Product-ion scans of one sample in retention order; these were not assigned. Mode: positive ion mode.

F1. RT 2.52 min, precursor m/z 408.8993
- Intense (20-100%): 70.069, 84.049, 110.077, 115.093, 127.093, 155.090, 167.101, 185.113, 198.133, 213.134, 226.130, 252.121, 254.174, 335.163
- Moderate (5-20%): 101.076, 129.072, 195.123, 369.243

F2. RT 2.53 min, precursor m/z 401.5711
- Intense (20-100%): 70.069, 110.077, 112.093, 115.093, 127.093, 155.089, 185.112, 194.138, 195.122, 203.113, 226.130, 237.146, 254.174
- Moderate (5-20%): 126.061, 167.126, 198.134, 213.135, 282.169

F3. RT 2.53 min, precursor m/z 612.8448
- Intense (20-100%): 70.069, 127.093, 155.090, 213.135, 466.299, 612.844
- Moderate (5-20%): 110.077, 115.092, 126.061, 226.130, 252.146, 254.173, 269.174, 380.209, 535.806, 584.333, 584.832, 605.312

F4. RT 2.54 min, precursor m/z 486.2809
- Intense (20-100%): 70.068, 126.058, 127.090, 129.106, 155.086, 186.129, 195.118, 244.136, 283.184, 380.239
- Moderate (5-20%): 98.063, 147.080, 156.088, 167.122, 252.141, 312.187, 381.241, 477.294

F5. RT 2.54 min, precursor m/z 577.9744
- Intense (20-100%): 70.068, 110.074, 127.090, 155.086, 226.125, 390.221, 487.276
- Moderate (5-20%): 98.063, 126.058, 129.106, 162.107, 195.118, 244.136, 335.156, 341.694, 438.749, 439.250, 487.778

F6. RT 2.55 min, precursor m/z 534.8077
- Intense (20-100%): 126.058, 127.090, 155.086, 195.118, 244.136, 252.141, 283.184, 380.239
- Moderate (5-20%): 70.068, 98.063, 129.106, 167.122, 349.196, 360.715, 409.242, 457.769, 477.294, 526.311

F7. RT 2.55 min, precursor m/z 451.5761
- Intense (20-100%): 70.068, 84.047, 101.074, 110.074, 115.090, 127.090, 140.086, 141.070, 168.081, 185.108, 195.118, 212.145, 213.129, 226.124, 254.168, 266.120, 335.156, 369.235

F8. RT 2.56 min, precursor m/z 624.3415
- Intense (20-100%): 127.090, 155.086, 622.044
- Moderate (5-20%): 70.067, 126.058, 129.106, 195.117, 252.140, 283.184, 380.239, 540.020, 558.031
- Faint (0-5%): 186.128, 478.000

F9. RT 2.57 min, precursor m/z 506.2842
- Intense (20-100%): 70.066, 98.061, 126.055, 129.103, 147.077, 167.118, 186.124, 195.113, 244.129, 283.177, 312.180, 360.705, 380.229, 409.232, 477.282
- Moderate (5-20%): 381.232, 409.733, 457.758

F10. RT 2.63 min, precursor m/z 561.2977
- Intense (20-100%): 127.086, 155.081, 195.112, 213.123, 244.128, 252.133, 310.175, 349.185, 407.226
- Moderate (5-20%): 70.065, 126.054, 147.075, 156.085, 167.117, 311.180, 380.227, 408.229, 561.300

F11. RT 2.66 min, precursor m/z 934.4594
- Intense (20-100%): 127.086, 155.081, 244.128, 934.459
- Moderate (5-20%): 147.077, 245.131, 252.134, 331.161, 812.399, 812.899, 856.920, 857.421, 857.925, 932.803
- Faint (0-5%): 70.066, 747.383, 925.450, 925.945

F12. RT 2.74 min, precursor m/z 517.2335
- Intense (20-100%): 70.065, 127.085, 147.075, 155.080, 244.126
- Moderate (5-20%): 98.059, 110.071, 126.054, 129.101, 130.049, 157.095, 167.116, 186.121, 195.111, 226.116, 227.099, 245.127, 283.172

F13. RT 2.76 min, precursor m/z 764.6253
- Intense (20-100%): 70.065, 126.053, 127.085, 129.100, 155.079, 167.115, 195.110, 226.114, 244.125, 252.130, 283.137, 283.172, 380.222, 477.268, 508.229, 764.626
- Moderate (5-20%): 98.058, 380.187

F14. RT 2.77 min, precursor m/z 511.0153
- Intense (20-100%): 70.065, 126.052, 127.085, 129.101, 155.079, 167.115, 195.109, 226.115, 244.124, 283.171, 349.179, 380.220
- Moderate (5-20%): 98.060, 147.073, 198.120, 252.130, 283.135, 446.232

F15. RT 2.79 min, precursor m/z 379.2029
- Intense (20-100%): 140.079, 197.100, 232.137, 379.203
- Moderate (5-20%): 70.065, 110.070, 112.086, 115.085, 116.069, 120.079, 155.079, 158.091, 166.084, 173.089, 175.116, 215.110, 233.139, 305.157

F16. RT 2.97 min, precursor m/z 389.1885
- Intense (20-100%): 110.074, 116.074, 130.067, 132.084, 156.083, 159.095, 170.063, 174.095, 203.106
- Moderate (5-20%): 120.084, 131.071, 160.098, 183.095, 187.090, 201.105, 229.103, 246.126, 257.096

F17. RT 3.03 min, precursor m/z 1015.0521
- Intense (20-100%): 155.084, 548.327, 1015.050
- Moderate (5-20%): 127.089, 226.123, 244.134, 252.138, 349.194, 451.271, 544.295, 549.333, 694.397, 791.453, 792.455, 937.511, 938.012, 938.514
- Faint (0-5%): 674.336

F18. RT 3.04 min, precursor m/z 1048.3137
- Intense (20-100%): 127.089, 138.057, 155.084, 168.068, 204.089, 226.123, 244.133, 252.138, 349.192, 548.327, 984.535, 984.867, 1048.315
- Moderate (5-20%): 126.057, 366.144, 451.273, 985.203, 1009.804

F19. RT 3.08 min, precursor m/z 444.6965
- Intense (20-100%): 136.078, 202.085
- Moderate (5-20%): 115.053, 133.063, 137.081, 157.063, 174.091, 185.058, 203.088, 231.065, 233.096, 249.164, 320.128, 365.150
- Faint (0-5%): 87.057, 88.041, 119.051, 248.092

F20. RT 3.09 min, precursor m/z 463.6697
- Intense (20-100%): 107.050, 136.078, 261.111, 270.117, 310.122, 311.125, 318.133, 329.126, 338.133, 347.147, 362.150, 398.143, 404.157, 419.163, 419.664, 455.157
- Moderate (5-20%): 257.108, 326.130

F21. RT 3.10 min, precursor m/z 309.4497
- Intense (20-100%): 107.051, 136.077
- Moderate (5-20%): 86.099, 91.056, 110.074, 112.090, 119.050, 120.054, 120.084, 122.989, 147.046, 171.013, 182.026, 206.018, 283.113, 288.069, 305.124, 306.078

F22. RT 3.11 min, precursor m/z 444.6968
- Intense (20-100%): 133.062, 136.078, 202.086
- Moderate (5-20%): 88.040, 110.074, 115.053, 119.052, 129.103, 137.081, 157.064, 174.090, 185.060, 203.089, 231.065, 249.163, 251.106, 320.129, 365.149

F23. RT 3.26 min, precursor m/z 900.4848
- Intense (20-100%): 155.084, 185.166, 213.162, 226.121, 341.186, 438.242, 514.255, 548.238, 731.404, 731.904, 732.409, 898.411, 898.912
- Moderate (5-20%): 183.151, 244.133, 514.757, 548.325, 661.324

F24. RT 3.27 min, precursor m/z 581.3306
- Intense (20-100%): 261.167, 279.137, 309.694, 327.218
- Moderate (5-20%): 70.067, 195.116, 197.106, 213.141, 214.133, 247.169, 280.141, 295.695, 299.223, 310.195, 358.220, 358.722, 424.272, 529.319

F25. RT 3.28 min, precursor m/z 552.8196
- Intense (20-100%): 184.129, 270.194, 279.138
- Moderate (5-20%): 70.066, 157.110, 170.131, 195.114, 219.158, 233.155, 242.201, 280.140, 281.182, 329.711, 335.214, 367.249, 432.265, 464.303, 529.320

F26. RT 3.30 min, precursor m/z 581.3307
- Intense (20-100%): 261.167, 279.137, 280.141, 309.693, 327.218
- Moderate (5-20%): 70.067, 195.116, 197.106, 213.140, 214.132, 247.169, 299.223, 310.194, 358.219, 358.721, 424.274, 529.319, 544.282

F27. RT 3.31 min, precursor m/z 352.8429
- Intense (20-100%): 110.073, 120.082, 225.101
- Moderate (5-20%): 70.067, 93.046, 111.077, 112.088, 152.084, 157.109, 179.094, 197.106, 207.090, 277.145, 294.171, 310.161, 324.157
- Faint (0-5%): 83.061, 208.076

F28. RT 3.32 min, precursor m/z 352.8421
- Intense (20-100%): 110.073, 120.082, 225.101
- Moderate (5-20%): 70.067, 83.061, 93.046, 111.075, 112.088, 152.084, 155.095, 179.095, 197.105, 207.091, 277.143, 310.160
- Faint (0-5%): 167.096, 208.075, 324.158

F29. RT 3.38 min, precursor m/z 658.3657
- Intense (20-100%): 279.136, 338.203, 386.729, 387.231, 435.257
- Moderate (5-20%): 70.066, 195.115, 233.132, 280.139, 324.205, 330.188, 338.705, 368.207, 372.732, 435.758, 481.289, 519.299, 544.280

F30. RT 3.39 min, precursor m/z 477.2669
- Intense (20-100%): 70.066, 155.083, 229.158, 446.254, 474.248, 475.253
- Moderate (5-20%): 126.055, 127.088, 136.076, 169.109, 195.114, 197.105, 212.141, 214.133, 230.159, 279.136, 429.228, 447.259

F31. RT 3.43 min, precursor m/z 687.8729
- Intense (20-100%): 687.872
- Moderate (5-20%): 229.157, 480.286, 631.331
- Faint (0-5%): 70.066, 155.083, 252.137, 268.143, 286.178, 309.662, 367.202, 383.233, 434.237, 481.289, 496.762, 497.264, 618.317, 631.833

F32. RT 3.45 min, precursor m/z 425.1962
- Intense (20-100%): 120.082, 136.077, 181.099
- Moderate (5-20%): 91.056, 107.051, 119.050, 121.086, 137.079, 166.087, 182.104, 202.089, 247.111, 264.137, 275.106, 292.129
- Faint (0-5%): 84.047, 101.073, 110.072

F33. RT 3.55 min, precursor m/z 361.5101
- Intense (20-100%): 110.073, 120.083, 136.077, 225.100
- Moderate (5-20%): 70.068, 84.047, 91.057, 103.056, 112.090, 119.050, 152.084, 165.055, 166.061, 179.096, 197.104, 198.112, 235.121, 277.144

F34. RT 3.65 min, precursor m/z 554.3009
- Intense (20-100%): 70.066, 120.081, 136.077, 181.117, 195.114, 219.150, 279.136, 292.169, 361.226, 376.190, 389.221, 390.223, 473.242, 486.273
- Moderate (5-20%): 126.056, 167.119, 244.139, 458.277

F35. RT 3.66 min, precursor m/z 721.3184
- Intense (20-100%): 136.077
- Moderate (5-20%): 119.051, 120.081, 133.062, 137.080, 175.121, 230.080, 231.063, 235.110, 248.088, 251.106, 272.173, 279.101, 349.152, 411.153, 433.210, 548.236, 661.316

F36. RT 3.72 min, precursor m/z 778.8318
- Intense (20-100%): 120.082, 173.057, 175.120, 230.079, 235.109, 304.163, 345.106, 433.206, 464.179, 492.174, 548.233, 549.237, 661.318
- Moderate (5-20%): 277.120, 346.111, 447.153, 621.217, 778.830

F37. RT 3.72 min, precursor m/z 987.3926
- Intense (20-100%): 86.098, 203.141, 500.310, 938.401, 938.904, 939.405, 939.906, 941.409, 941.912, 942.414, 987.390
- Moderate (5-20%): 138.056, 298.177, 582.254, 697.283, 828.329, 837.334, 893.875

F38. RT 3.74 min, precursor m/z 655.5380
- Intense (20-100%): 110.072, 136.077
- Moderate (5-20%): 91.056, 119.051, 133.062, 137.079, 202.110, 231.063, 247.132, 248.090, 251.106, 258.101, 275.127, 279.098, 466.221, 588.282, 588.782
- Faint (0-5%): 249.163

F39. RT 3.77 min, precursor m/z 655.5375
- Intense (20-100%): 136.077
- Moderate (5-20%): 91.056, 110.073, 119.051, 133.062, 137.080, 231.063, 247.131, 248.090, 249.162, 251.105, 258.100, 275.127, 279.099, 466.221, 588.281, 588.783
- Faint (0-5%): 259.105

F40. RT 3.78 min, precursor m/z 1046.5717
- Intense (20-100%): 438.238, 535.291, 632.344, 729.397, 730.400, 1046.573
- Moderate (5-20%): 439.240, 512.290, 536.293, 609.344, 614.335, 633.347, 731.403, 876.468, 877.468, 931.509
- Faint (0-5%): 341.185, 706.396

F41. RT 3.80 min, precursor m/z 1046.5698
- Intense (20-100%): 535.290, 632.342, 729.395, 730.398, 1046.569
- Moderate (5-20%): 415.236, 438.237, 512.287, 536.292, 609.342, 633.346, 731.400, 876.463, 877.466, 931.507
- Faint (0-5%): 341.184, 439.238, 614.332

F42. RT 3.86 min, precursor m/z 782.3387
- Intense (20-100%): 133.062, 136.076, 248.089
- Moderate (5-20%): 133.086, 137.080, 202.082, 213.051, 230.079, 231.062, 249.163, 251.104, 279.099, 393.139, 411.150, 437.222, 618.779, 619.276, 657.311

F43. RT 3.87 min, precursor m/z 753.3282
- Intense (20-100%): 133.062, 136.077, 248.090, 749.713, 750.048
- Moderate (5-20%): 86.096, 110.072, 155.081, 231.062, 249.162, 250.120, 251.103, 279.101, 341.182, 411.149, 570.273, 575.262, 750.387

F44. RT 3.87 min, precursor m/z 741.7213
- Intense (20-100%): 173.094, 217.134, 230.114, 302.150, 474.236, 714.384, 714.885
- Moderate (5-20%): 70.066, 127.087, 136.076, 155.081, 245.129, 323.174, 475.239, 679.368, 700.383, 700.887, 715.383

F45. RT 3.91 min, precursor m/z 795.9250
- Intense (20-100%): 263.140, 323.172, 585.305, 586.307
- Moderate (5-20%): 70.066, 166.086, 212.139, 226.119, 229.156, 264.144, 295.177, 324.174, 411.720, 474.248, 503.776, 664.859, 725.373, 795.922

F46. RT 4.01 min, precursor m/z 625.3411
- Intense (20-100%): 622.028, 623.030
- Moderate (5-20%): 116.071, 120.081, 126.056, 195.113, 226.117, 338.201, 386.726, 438.232, 540.005
- Faint (0-5%): 70.066, 233.130, 324.204, 558.015

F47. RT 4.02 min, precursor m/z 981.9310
- Intense (20-100%): 86.098, 183.149, 185.167, 211.144, 213.160, 219.134, 310.213, 423.296, 454.194, 528.338, 529.343, 541.227, 583.236, 698.262, 797.329
- Moderate (5-20%): 244.092, 311.216, 699.263

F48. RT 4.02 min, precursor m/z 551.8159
- Intense (20-100%): 136.076, 173.128
- Moderate (5-20%): 86.096, 91.056, 110.072, 119.049, 120.081, 129.102, 132.105, 137.078, 195.111, 219.134, 231.119, 254.163, 285.133, 493.718
- Faint (0-5%): 239.115, 249.157

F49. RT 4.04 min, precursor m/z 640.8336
- Intense (20-100%): 263.139, 333.062
- Moderate (5-20%): 70.066, 136.075, 212.140, 226.119, 233.129, 264.143, 323.171, 334.065, 436.255, 462.269, 505.312, 533.307, 534.312, 585.301
- Faint (0-5%): 324.176, 337.222

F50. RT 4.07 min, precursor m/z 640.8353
- Intense (20-100%): 263.139, 323.171, 533.308
- Moderate (5-20%): 70.066, 136.075, 155.080, 212.139, 226.119, 233.129, 252.134, 261.122, 264.142, 333.063, 436.254, 462.272, 505.313, 534.309, 585.300

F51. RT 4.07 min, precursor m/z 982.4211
- Intense (20-100%): 86.097, 183.150, 211.144, 213.160, 219.134, 245.077, 310.212, 340.151, 360.104, 423.297, 455.177, 528.337, 529.339, 541.225, 584.218, 699.242, 798.313
- Moderate (5-20%): 185.164

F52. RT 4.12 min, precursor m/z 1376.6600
- Intense (20-100%): 758.373, 758.876, 759.376, 856.434, 856.934, 857.433, 1033.510, 1034.006, 1034.510, 1074.484, 1220.105, 1220.610, 1221.112, 1376.658
- Moderate (5-20%): 267.134, 842.938, 1075.489, 1221.620

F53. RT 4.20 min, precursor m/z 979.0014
- Intense (20-100%): 136.075, 248.086, 279.133, 376.185, 411.149, 473.237, 474.240, 548.283, 570.291, 571.291, 596.807, 597.307, 667.341, 668.343, 861.444, 862.449
- Moderate (5-20%): 394.204, 764.396

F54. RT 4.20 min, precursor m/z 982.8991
- Intense (20-100%): 136.075, 248.087, 279.097, 279.133, 376.185, 411.149, 473.238, 474.240, 570.289, 571.293, 596.810, 597.309, 597.811, 667.340, 668.343, 861.444, 862.448, 863.449

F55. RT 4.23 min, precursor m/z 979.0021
- Intense (20-100%): 136.076, 248.086, 279.132, 376.184, 394.207, 473.237, 474.239, 548.282, 570.290, 571.293, 596.810, 597.308, 667.341, 668.344, 764.394, 861.443, 862.448
- Moderate (5-20%): 548.782

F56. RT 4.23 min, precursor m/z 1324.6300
- Intense (20-100%): 136.076, 226.119, 265.118, 267.133, 355.160, 389.181, 517.239, 565.297, 614.290, 728.359, 778.384, 778.883, 779.387, 1074.484, 1075.488, 1142.060, 1142.559, 1143.068

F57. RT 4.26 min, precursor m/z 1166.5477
- Intense (20-100%): 136.077, 226.121, 267.136, 355.162, 389.184, 614.300, 886.381, 1082.501, 1083.501, 1162.854, 1163.103, 1163.353, 1163.602, 1163.860, 1164.101, 1164.353, 1164.612, 1164.852

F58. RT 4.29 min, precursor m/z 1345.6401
- Intense (20-100%): 136.079, 166.091, 226.123, 237.128, 265.123, 267.139, 292.132, 355.169, 389.190, 430.206, 517.251, 614.307, 645.310, 728.377, 998.069, 998.558, 1074.515, 1345.633

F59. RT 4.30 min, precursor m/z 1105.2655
- Intense (20-100%): 279.140, 376.195, 377.197, 473.249, 474.252, 570.303, 667.358, 668.361, 861.467, 862.469
- Moderate (5-20%): 195.117, 571.307, 714.393, 817.779, 818.111, 850.462, 850.797, 1105.267

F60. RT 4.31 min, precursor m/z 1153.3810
- Intense (20-100%): 279.140
- Moderate (5-20%): 280.144, 544.287, 662.377, 817.779, 818.110, 835.449, 850.463, 875.477, 875.980, 885.488, 885.988, 982.545, 983.044, 1079.596, 1080.098, 1080.600
- Faint (0-5%): 70.067

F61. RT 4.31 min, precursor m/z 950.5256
- Intense (20-100%): 116.073, 126.058, 155.085, 195.117, 226.123, 233.134, 318.152, 341.190, 430.253, 438.244, 458.250, 535.298, 557.317, 614.341, 632.350, 729.408, 730.412, 940.534

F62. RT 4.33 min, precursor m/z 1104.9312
- Intense (20-100%): 279.140, 376.194, 377.198, 473.249, 474.252, 570.304, 571.307, 667.358, 668.361, 861.466, 862.468
- Moderate (5-20%): 195.117, 714.393, 817.778, 818.113, 850.463, 875.478, 1104.932

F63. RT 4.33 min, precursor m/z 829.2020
- Intense (20-100%): 70.067, 120.084, 155.085, 195.117, 279.140, 302.155, 323.178, 376.195, 473.247, 474.253, 570.303, 571.307, 667.356, 668.360, 714.393, 714.897, 715.395
- Moderate (5-20%): 377.199

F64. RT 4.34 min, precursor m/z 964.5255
- Intense (20-100%): 195.117, 279.139, 302.157, 323.178, 376.194, 377.197, 473.248, 474.254, 570.304, 667.356, 668.360, 861.464, 862.468
- Moderate (5-20%): 400.219, 430.253, 458.249, 571.306, 702.375

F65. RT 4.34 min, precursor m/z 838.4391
- Intense (20-100%): 70.068, 120.083, 136.079, 279.139, 376.194, 573.806, 714.392, 714.893, 838.437
- Moderate (5-20%): 110.074, 126.057, 155.085, 226.123, 323.179, 574.308, 715.395, 825.444, 825.771

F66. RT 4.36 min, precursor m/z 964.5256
- Intense (20-100%): 120.083, 126.058, 136.078, 195.117, 279.140, 323.179, 376.194, 430.255, 473.250, 474.255, 570.303, 667.357, 861.467, 862.475
- Moderate (5-20%): 70.067, 302.159, 571.309, 668.364

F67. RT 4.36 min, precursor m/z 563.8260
- Intense (20-100%): 86.099, 120.082, 136.078, 173.132, 185.105, 197.132, 225.129, 237.141, 254.166, 302.176, 312.162, 373.242, 384.213, 401.233
- Moderate (5-20%): 205.123, 212.143, 255.169, 284.167

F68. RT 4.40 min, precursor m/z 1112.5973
- Intense (20-100%): 136.078, 195.117, 438.243, 535.298, 536.301, 548.294, 596.824, 597.324, 614.340, 632.351, 729.406, 730.408, 861.465, 876.478, 1095.581, 1096.587, 1097.587
- Moderate (5-20%): 667.360

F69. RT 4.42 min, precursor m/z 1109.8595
- Intense (20-100%): 195.118, 226.124, 323.179, 438.244, 535.298, 548.295, 596.822, 597.323, 614.343, 632.352, 729.406, 730.409, 876.480, 1095.582, 1096.589
- Moderate (5-20%): 341.192, 536.300, 1097.591

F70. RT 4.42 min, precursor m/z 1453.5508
- Intense (20-100%): 438.244, 535.299, 632.353, 729.408, 730.410
- Moderate (5-20%): 341.189, 420.233, 439.247, 536.302, 614.342, 615.344, 633.356, 731.414, 876.479, 877.482, 1259.362, 1259.697, 1260.029

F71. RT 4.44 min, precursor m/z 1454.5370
- Intense (20-100%): 438.244, 535.298, 632.353, 729.407, 730.411, 1454.540
- Moderate (5-20%): 439.246, 536.302, 614.342, 633.355, 731.414, 876.476, 877.482, 1166.826, 1167.025, 1167.229, 1167.425, 1259.359

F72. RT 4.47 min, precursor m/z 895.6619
- Intense (20-100%): 116.074, 120.084, 126.058, 136.079, 155.085, 195.117, 212.107, 226.124, 323.178, 438.244, 535.298, 632.351, 729.406, 733.391
- Moderate (5-20%): 70.067, 110.074, 614.340, 662.377

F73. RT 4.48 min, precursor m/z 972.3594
- Intense (20-100%): 120.084, 126.058, 155.085, 195.117, 302.156, 323.177, 438.244, 535.298, 632.352, 662.378, 714.393, 714.895, 729.406, 875.479, 875.981, 876.479, 940.533, 941.033

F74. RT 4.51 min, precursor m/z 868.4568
- Intense (20-100%): 86.099, 120.083, 136.079, 279.139, 323.177, 376.195, 473.250, 570.304, 667.355, 696.381, 697.385, 861.464
- Moderate (5-20%): 70.067, 110.073, 155.085, 195.117, 302.158, 377.202

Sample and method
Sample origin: Homo sapiens
Mass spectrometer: maXis
Preparation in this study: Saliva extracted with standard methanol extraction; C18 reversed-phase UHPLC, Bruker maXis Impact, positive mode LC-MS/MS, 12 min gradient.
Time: time point 7
Extract: methanol
Material: saliva
Title: SEED - Saliva Metabolomics
Accession: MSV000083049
